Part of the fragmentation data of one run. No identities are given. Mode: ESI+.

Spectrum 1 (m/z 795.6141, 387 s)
**MAJOR (> 30 %)** 784.5876 579.5349 184.0735
**MODERATE (10–30 %)** 785.5947 778.5588 747.4943 623.5058
**MINOR (≤ 10 %)** 783.5376 782.5811 781.5695 780.5473 760.5947 759.5964 748.4841 736.4911 654.5550 612.4977 502.3321

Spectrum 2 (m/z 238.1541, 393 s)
**MAJOR (> 30 %)** 238.1532 221.1491 196.1453 196.1053
**MODERATE (10–30 %)** 193.1509 182.0954 179.0782 165.0960 155.0734 112.0518 111.0896 84.0928 84.0811
**MINOR (≤ 10 %)** 161.0738 154.0969 154.0574 137.0748

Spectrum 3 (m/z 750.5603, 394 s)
**MAJOR (> 30 %)** 609.5228 387.2813 386.2773 385.2751 365.2658 364.2619
**MODERATE (10–30 %)** 366.2676
**MINOR (≤ 10 %)** 732.5196 608.5069 607.5167 510.2845 509.2940 390.2740 363.2924 361.2746 267.2879 266.2837 184.0733

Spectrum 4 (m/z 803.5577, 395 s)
**MAJOR (> 30 %)** 803.5637
**MINOR (≤ 10 %)** 796.5414 792.5896 788.5468 785.6680 763.4510 744.5141 690.2711 675.9260 675.4417 601.5120 529.3453 528.3401 478.3418 439.3487 413.2684 185.0738 184.0743

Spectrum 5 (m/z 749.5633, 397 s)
**MAJOR (> 30 %)** 608.5130 386.2779 385.2748 365.2664 364.2612
**MINOR (≤ 10 %)** 731.5226 509.2851 508.2843 279.2693 267.2882 266.2874 184.0723

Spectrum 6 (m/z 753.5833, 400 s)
**MAJOR (> 30 %)** 753.5825
**MODERATE (10–30 %)** 694.5154 570.5218
**MINOR (≤ 10 %)** 612.5406 611.5321 610.5406 610.5206 478.3296

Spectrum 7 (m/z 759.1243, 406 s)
**MAJOR (> 30 %)** 184.0731
**MODERATE (10–30 %)** 185.0765
**MINOR (≤ 10 %)** 757.2109 757.1469 124.9996

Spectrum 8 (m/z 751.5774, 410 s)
**MAJOR (> 30 %)** 610.5280 391.2822 390.2779 362.2783 361.2741
**MODERATE (10–30 %)** 733.5374 388.2936
**MINOR (≤ 10 %)** 609.5251 485.2853 484.2794 387.2902 364.2626 293.3082 292.2990 269.2258 203.1797 184.0741

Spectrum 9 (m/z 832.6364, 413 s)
**MAJOR (> 30 %)** 773.5096 649.5176
**MINOR (≤ 10 %)** 829.9278 627.5380 146.9820

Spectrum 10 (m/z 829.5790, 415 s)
**MAJOR (> 30 %)** 184.0728
**MODERATE (10–30 %)** 811.6688 465.3485
**MINOR (≤ 10 %)** 771.6514 526.3320 506.3680

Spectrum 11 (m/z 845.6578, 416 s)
**MAJOR (> 30 %)** 845.6520 787.6055
**MODERATE (10–30 %)** 786.6033 184.0741

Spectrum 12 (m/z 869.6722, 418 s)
**MAJOR (> 30 %)** 786.6023
**MODERATE (10–30 %)** 869.6725 811.6072
**MINOR (≤ 10 %)** 184.0739

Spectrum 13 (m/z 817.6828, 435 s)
**MAJOR (> 30 %)** 817.6724
**MODERATE (10–30 %)** 759.6423 758.5218 184.0728
**MINOR (≤ 10 %)** 815.0401 814.9705 811.6175 800.6561 799.6496 758.6235 757.5182 676.5533 634.5486 634.5244 465.3446 186.0778 185.0781 146.9803

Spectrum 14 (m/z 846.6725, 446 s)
**MAJOR (> 30 %)** 788.6159
**MODERATE (10–30 %)** 184.0736
**MINOR (≤ 10 %)** 787.5674

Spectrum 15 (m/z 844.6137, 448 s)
**MAJOR (> 30 %)** 844.6211
**MODERATE (10–30 %)** 786.6078 785.5479
**MINOR (≤ 10 %)** 841.9565 826.6917 786.6725 784.5825 784.5042 682.6371 664.6232 661.5909 661.5460 646.6147 639.5818 184.0735

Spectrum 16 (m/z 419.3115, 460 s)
**MAJOR (> 30 %)** 419.3112
**MODERATE (10–30 %)** 410.3133 262.2529 162.9440 149.0237
**MINOR (≤ 10 %)** 402.3499 392.3398 293.2040 293.1702 276.1795 275.1590 222.0216 167.0384 85.1124 85.1031 71.1015 71.0863 57.0716

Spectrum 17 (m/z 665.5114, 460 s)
**MAJOR (> 30 %)** 665.5083
**MODERATE (10–30 %)** 609.3988 553.3342 552.3338 497.2718 496.2716
**MINOR (≤ 10 %)** 663.3831 663.3424 630.5334 608.3885 551.3508 496.6693 495.2623 441.2085 440.2004 385.1512 384.1604 383.1373

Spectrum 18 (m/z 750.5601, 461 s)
**MAJOR (> 30 %)** 750.5612
**MODERATE (10–30 %)** 88.1123
**MINOR (≤ 10 %)** 748.2202 748.1721 185.0752 184.0729

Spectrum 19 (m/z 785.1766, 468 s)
**MAJOR (> 30 %)** 767.6569 605.6065 184.0733
**MODERATE (10–30 %)** 767.6971 766.6489 264.2710
**MINOR (≤ 10 %)** 783.1753 766.6748 750.5792 726.5063 623.6126 604.6119 602.5118 587.6216 587.5953 586.5845 265.2749 185.0770

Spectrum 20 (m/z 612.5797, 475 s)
**MAJOR (> 30 %)** 577.5204 339.2901 313.2750
**MINOR (≤ 10 %)** 595.5301

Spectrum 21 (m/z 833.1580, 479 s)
**MAJOR (> 30 %)** 833.1611
**MODERATE (10–30 %)** 184.0723
**MINOR (≤ 10 %)** 815.6738 804.1505 803.6294 803.6068 774.5782 774.5257 773.5222 692.5980 650.5906 650.5154 649.5405 631.6141 630.6104 613.6237 613.5933 612.6232

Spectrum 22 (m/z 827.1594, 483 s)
**MAJOR (> 30 %)** 827.1607 184.0719
**MINOR (≤ 10 %)** 809.7258 797.6276 768.6121 767.5918 643.6301 642.6025 600.6044

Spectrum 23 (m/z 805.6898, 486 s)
**MAJOR (> 30 %)** 805.6963
**MODERATE (10–30 %)** 184.0743
**MINOR (≤ 10 %)** 787.6833 746.4936 746.4667 622.4929 600.5194 415.2714 414.2707 413.2628 187.0833 186.0786 185.0762

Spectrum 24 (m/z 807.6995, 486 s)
**MAJOR (> 30 %)** 807.6914
**MODERATE (10–30 %)** 748.6166
**MINOR (≤ 10 %)** 748.5020 624.6233 624.5754 184.0717

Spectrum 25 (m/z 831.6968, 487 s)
**MAJOR (> 30 %)** 831.6990
**MODERATE (10–30 %)** 669.6610 651.6521 184.0736
**MINOR (≤ 10 %)** 824.6667 823.6547 813.7153 813.6854 764.5984 668.6569 650.6413 648.5142 640.6119 633.6365 300.2853

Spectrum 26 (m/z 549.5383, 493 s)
**MAJOR (> 30 %)** 476.4191 420.3555 149.0595
**MODERATE (10–30 %)** 532.4829 475.4140 419.3521 167.0704 150.0627 107.0499
**MINOR (≤ 10 %)** 219.1733 168.0725 164.1166 163.1111 108.0529

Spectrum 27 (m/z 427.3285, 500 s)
**MAJOR (> 30 %)** 427.3336
**MODERATE (10–30 %)** 418.3208 264.2658 162.9490
**MINOR (≤ 10 %)** 418.3455 382.1824 264.2993 224.1355 222.0157 185.1176 185.1083 118.9159 111.1147 57.0721

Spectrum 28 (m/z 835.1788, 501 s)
**MAJOR (> 30 %)** 835.1744
**MINOR (≤ 10 %)** 832.9987 805.6358 794.5737 776.5908 765.5646 652.6053 633.6404 632.6374 615.6238 614.6282 519.3583 392.3880

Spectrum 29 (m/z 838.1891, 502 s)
**MAJOR (> 30 %)** 779.6133 778.6110 655.6180 654.6176
**MODERATE (10–30 %)** 838.1854

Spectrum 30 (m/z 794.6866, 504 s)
**MAJOR (> 30 %)** 794.6871
**MODERATE (10–30 %)** 264.2696
**MINOR (≤ 10 %)** 792.1317 735.5031 632.6359 616.6270 614.6183 611.5652 282.2820 252.2665 184.0723

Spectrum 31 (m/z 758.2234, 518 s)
**MAJOR (> 30 %)** 758.2205
**MODERATE (10–30 %)** 503.1084 281.0521 184.0738
**MINOR (≤ 10 %)** 755.8083 475.0160 429.0888 415.0390 355.0712 341.0204 326.9747 295.1074 221.0864 207.0290 147.0656

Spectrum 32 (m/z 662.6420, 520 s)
**MAJOR (> 30 %)** 662.6420 644.6371
**MODERATE (10–30 %)** 626.6191 278.2829 264.2688
**MINOR (≤ 10 %)** 658.6093 614.6180 462.3655 461.3701 440.3888 439.3743 296.2933

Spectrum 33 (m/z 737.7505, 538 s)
**MAJOR (> 30 %)** 737.7455 702.5776 684.5886 88.1137
**MODERATE (10–30 %)** 720.5939 720.5035 632.6341 579.5500 579.5300 494.4131 491.3791 441.3799 440.3856 439.3715 438.3813 432.2779 179.0038
**MINOR (≤ 10 %)** 180.0066

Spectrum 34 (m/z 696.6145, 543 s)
**MAJOR (> 30 %)** 696.6070 369.3529
**MODERATE (10–30 %)** 678.6756 581.5465 397.3334
**MINOR (≤ 10 %)** 660.6594 577.5192 563.5073 507.4407 451.3777 439.3764 437.3628 425.3646 423.3511 411.3484 311.2233 293.2118 161.1338

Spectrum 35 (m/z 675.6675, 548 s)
**MAJOR (> 30 %)** 640.6292
**MODERATE (10–30 %)** 675.6648 360.3528
**MINOR (≤ 10 %)** 658.6406

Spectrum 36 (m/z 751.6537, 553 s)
**MAJOR (> 30 %)** 751.6495
**MODERATE (10–30 %)** 716.6815
**MINOR (≤ 10 %)** 734.6233 682.6263 682.5912 562.4838 552.4697 454.4049 137.1330 88.1126 59.0700 59.0616

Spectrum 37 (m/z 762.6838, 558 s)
**MAJOR (> 30 %)** 601.5167 573.4885 545.4563 491.4090 465.3939 463.3783
**MODERATE (10–30 %)** 745.6354 680.6212 575.5029 547.4719 519.4411 517.4256 489.3949 467.4098
**MINOR (≤ 10 %)** 727.6198 493.4264 263.2354 184.0717

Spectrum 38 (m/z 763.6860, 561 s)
**MAJOR (> 30 %)** 746.6379 602.5231 576.5045 574.4918 546.4605 518.4297 490.3987 489.3945 468.4123 467.4105 466.3984 465.3934 464.3824
**MODERATE (10–30 %)** 575.5046 573.4896 517.4268 492.4133 463.3792

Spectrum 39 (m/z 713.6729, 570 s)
**MAJOR (> 30 %)** 552.5070 524.4756 468.4140 440.3846 439.3778
**MODERATE (10–30 %)** 523.4726 496.4472 467.4094 412.3524
**MINOR (≤ 10 %)** 551.5016 495.4425 411.3483

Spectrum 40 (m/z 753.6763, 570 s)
**MAJOR (> 30 %)** 743.6204 564.5049 454.4046
**MODERATE (10–30 %)** 578.5099 550.4941 508.4395 507.4470 495.4762 494.4251 493.4283 482.4393 481.4252 480.4051 454.3876 453.4050 453.3806 438.3547 59.0624

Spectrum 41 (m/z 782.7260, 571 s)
**MAJOR (> 30 %)** 782.7196 184.0737
**MODERATE (10–30 %)** 780.1600 747.6213 723.4995 599.5299 599.4993 551.5124 551.4953 88.1128
**MINOR (≤ 10 %)** 780.0775 746.7422 620.6065 579.5395 577.5181

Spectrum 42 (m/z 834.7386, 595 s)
**MAJOR (> 30 %)** 834.7400
**MODERATE (10–30 %)** 823.6812
**MINOR (≤ 10 %)** 817.7064 775.5013 603.5488 589.4871 577.5140 575.5048 563.4915 562.4891 561.4794 561.4532 539.5102 537.4858 536.4851 535.4635 523.4741 184.0740

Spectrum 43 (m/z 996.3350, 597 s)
**MAJOR (> 30 %)** 996.3251
**MODERATE (10–30 %)** 823.6907 651.5166 221.0800
**MINOR (≤ 10 %)** 936.6696 675.5438 649.5058 648.5167 623.4877 443.1446 371.1270 369.1298 295.1089 281.0541 281.0371 222.0892 207.0302 147.0626

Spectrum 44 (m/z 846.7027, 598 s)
**MAJOR (> 30 %)** 829.7191 601.5107 600.5073 551.4939 550.4906 549.4799 548.4756 547.4691
**MODERATE (10–30 %)** 811.7074 599.5024 575.4952 574.4926 573.4803 572.4764 546.4605
**MINOR (≤ 10 %)** 603.5231 577.5097 545.4564

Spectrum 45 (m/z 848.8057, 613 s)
**MAJOR (> 30 %)** 603.5309 577.5143 575.4998 574.4925 551.4995 550.4918 549.4870
**MODERATE (10–30 %)** 831.7362 602.5222 576.5065 573.4883 553.5104 552.5079 548.4767
**MINOR (≤ 10 %)** 813.7205 579.5250 578.5258 547.4695

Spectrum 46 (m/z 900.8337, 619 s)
**MAJOR (> 30 %)** 883.7711 603.5338 601.5185
**MODERATE (10–30 %)** 627.5271 626.5230 602.5229 600.5076 599.5015 579.5258 578.5233 577.5157
**MINOR (≤ 10 %)** 897.9227 865.7598 605.5434 604.5361 576.5078 575.5054 339.2889

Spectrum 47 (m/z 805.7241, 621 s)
**MAJOR (> 30 %)** 805.7248
**MODERATE (10–30 %)** 577.5190 549.4886 523.4743
**MINOR (≤ 10 %)** 801.7156 787.7179 605.5589 577.5500 576.4969 551.5148 551.4896 523.5109 521.4453 313.2854 265.2563 239.2358 211.2052 135.1134

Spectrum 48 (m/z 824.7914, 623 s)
**MAJOR (> 30 %)** 579.5264 551.4993 550.4885 525.4765 524.4753
**MODERATE (10–30 %)** 578.5197 553.5109 552.5079 549.4886 523.4650
**MINOR (≤ 10 %)** 807.7256 607.5586 577.5200 522.4562 495.4409

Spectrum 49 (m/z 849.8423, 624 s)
**MAJOR (> 30 %)** 576.5065 575.5029 552.5063 551.5032 550.4912
**MODERATE (10–30 %)** 604.5386 603.5346 578.5217 577.5188 549.4886 548.4769
**MINOR (≤ 10 %)** 847.0563 832.7476 814.7321 547.4720 313.2741 263.2371 239.2368

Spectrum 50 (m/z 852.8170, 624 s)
**MAJOR (> 30 %)** 579.5185 578.5151 577.5107 576.5068 554.5116 553.5090 552.5016 551.5027
**MODERATE (10–30 %)** 607.5407 606.5448 580.5289 575.5041 555.5173 550.4913
**MINOR (≤ 10 %)** 605.5432 604.5310 581.5253 549.4822

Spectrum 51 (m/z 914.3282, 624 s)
**MAJOR (> 30 %)** 914.3292 610.8726 609.8679
**MODERATE (10–30 %)** 612.8846 611.8793
**MINOR (≤ 10 %)** 911.4063 614.8947 613.8939 608.8610

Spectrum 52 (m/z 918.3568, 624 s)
**MAJOR (> 30 %)** 918.3510 613.8908
**MODERATE (10–30 %)** 614.8979 612.8853
**MINOR (≤ 10 %)** 915.4200 611.9368

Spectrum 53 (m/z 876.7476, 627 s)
**MAJOR (> 30 %)** 603.5281 602.5223 579.5251 578.5226 577.5141 576.5065
**MODERATE (10–30 %)** 859.7673 601.5195 575.5027
**MINOR (≤ 10 %)** 873.9918 841.7549 605.5396 604.5374 581.5404 580.5389 574.4909 265.2510 263.2365

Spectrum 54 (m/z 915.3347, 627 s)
**MAJOR (> 30 %)** 915.3359 611.8815 610.8744
**MODERATE (10–30 %)** 612.8876
**MINOR (≤ 10 %)** 614.8967 613.8926 609.8652

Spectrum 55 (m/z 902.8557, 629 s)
**MAJOR (> 30 %)** 885.7842 605.5428 604.5390 603.5307 602.5229 601.5152
**MODERATE (10–30 %)** 629.5428 628.5377 600.5074 579.5253 578.5233
**MINOR (≤ 10 %)** 899.9327 867.7746 627.5353 607.5574 606.5536 599.5042 577.5161

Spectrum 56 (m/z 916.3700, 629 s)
**MAJOR (> 30 %)** 613.8872 612.8878 611.8808
**MINOR (≤ 10 %)** 617.5463 614.8887 610.8752 603.5325

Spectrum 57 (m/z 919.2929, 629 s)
**MAJOR (> 30 %)** 614.8967 613.8930
**MINOR (≤ 10 %)** 615.8935 612.8839

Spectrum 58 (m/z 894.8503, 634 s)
**MAJOR (> 30 %)** 894.8444
**MODERATE (10–30 %)** 88.1134
**MINOR (≤ 10 %)** 892.0599 877.8724 877.8076 877.6905 834.7812 635.6099 612.5114 593.5196 578.5351 578.5070 577.5184 552.5022 551.5019

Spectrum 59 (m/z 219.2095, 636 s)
**MAJOR (> 30 %)** 159.0331 98.9755
**MODERATE (10–30 %)** 219.2119 203.1408 158.9968 135.1162 121.1045
**MINOR (≤ 10 %)** 163.1451 161.1344 159.0752 149.1340 109.1047 107.0870 100.0377 93.0703 91.0545 79.0562 54.9890

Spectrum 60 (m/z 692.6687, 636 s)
**MAJOR (> 30 %)** 371.3590 370.3554 369.3521
**MINOR (≤ 10 %)** 675.5981 244.2146 161.1321 147.1165

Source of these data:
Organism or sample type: Homo sapiens
Study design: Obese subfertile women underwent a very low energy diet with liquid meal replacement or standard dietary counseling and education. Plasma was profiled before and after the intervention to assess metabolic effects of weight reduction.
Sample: material: plasma
Study: Metabolomics Workbench ST000708 - GNPS - Metabolic effects of weight reduction of very low energy diet vs dietary counseling
MassIVE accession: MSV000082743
